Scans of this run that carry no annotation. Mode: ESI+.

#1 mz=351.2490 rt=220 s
High [25-100%] at m/z 97.0678 173.0559 263.1595 285.1920 293.0722 304.0649 317.2259 335.2022 349.1630 349.1941.

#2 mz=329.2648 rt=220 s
High [25-100%] at m/z 105.0317 149.0600.
Mid [5-25%] at m/z 101.0589 209.1140 253.0094 275.2041 277.1791 293.1675 295.1924 312.1964.

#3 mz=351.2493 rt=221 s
High [25-100%] at m/z 119.0846 349.1602 349.1947.
Mid [5-25%] at m/z 109.0975 159.0895 179.0378 255.1391 265.1403 270.2179 275.2084.

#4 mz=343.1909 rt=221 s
High [25-100%] at m/z 105.0331 163.0754.
Mid [5-25%] at m/z 164.0804.
Low [0-5%] at m/z 167.1022 189.1009 214.1484 309.1721.

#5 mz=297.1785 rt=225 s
High [25-100%] at m/z 165.0702 194.0718 197.0587 207.0800 211.0769 212.0792 219.0827 220.0864 237.0931 279.1386.

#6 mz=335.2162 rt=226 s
High [25-100%] at m/z 120.0799 142.0863 149.0582 150.0643 177.0641 189.1146 272.1601 290.1726 317.2154 333.1652.

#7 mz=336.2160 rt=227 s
High [25-100%] at m/z 131.1069 141.0876 149.0612 149.1028 151.0953 152.0646 179.0989 187.1458 232.1073 291.1694.

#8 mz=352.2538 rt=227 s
High [25-100%] at m/z 109.0290 121.0585 137.0600 202.0758 203.1427 224.1320 291.1180 312.1509 330.2791 348.2582.

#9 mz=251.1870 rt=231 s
High [25-100%] at m/z 98.0694 125.0591 133.1087 164.1140 200.0601 204.1698 208.0488 233.1510 249.1029 249.1438.

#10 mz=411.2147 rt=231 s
High [25-100%] at m/z 217.0835 218.0883.
Mid [5-25%] at m/z 149.1004 165.0197 238.1005 247.0710 265.1145 348.1210 368.2498 409.2526.

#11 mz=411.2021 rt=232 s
High [25-100%] at m/z 111.0771 123.0462 135.1210 136.1212 149.0979 185.1222 231.8257 275.0732 351.1437 409.2397.

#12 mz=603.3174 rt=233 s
High [25-100%] at m/z 365.1348.
Mid [5-25%] at m/z 261.1075 366.1409 367.1411.

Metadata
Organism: Homo sapiens
Mass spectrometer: maXis
Material: skin swab
Project: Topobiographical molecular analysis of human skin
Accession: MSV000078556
